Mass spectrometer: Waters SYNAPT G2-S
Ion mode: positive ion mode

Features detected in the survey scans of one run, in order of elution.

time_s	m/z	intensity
338	138.972	1.6e2
338	265.901	1.5e2
338	139.050	1.2e2
338	184.925	1.2e2
338	176.931	1.1e2
338	292.071	1.1e2
339	163.000	2.3e2
339	232.074	1.8e2
339	114.091	1.5e2
339	276.906	1.4e2
339	165.991	1.3e2
339	224.950	1.3e2
339	189.936	1.1e2
339	208.913	1.1e2
339	269.914	1.0e2
340	511.272	2.7e2
340	162.100	2.3e2
340	275.889	2.2e2
340	284.895	1.7e2
340	276.894	1.7e2
340	208.985	1.2e2
340	155.127	1.1e2
341	453.208	1.9e3
341	432.279	1.7e3
341	415.252	1.7e3
341	497.256	9.8e2
341	460.311	6.0e2
341	238.123	3.7e2
341	492.300	3.6e2
341	280.872	2.6e2
341	513.230	2.4e2
341	234.933	2.4e2
341	272.930	1.4e2
341	430.244	1.3e2
341	520.332	1.2e2
341	479.249	1.2e2
341	143.959	1.1e2
342	203.939	1.9e2
342	218.938	1.6e2
342	176.972	1.4e2
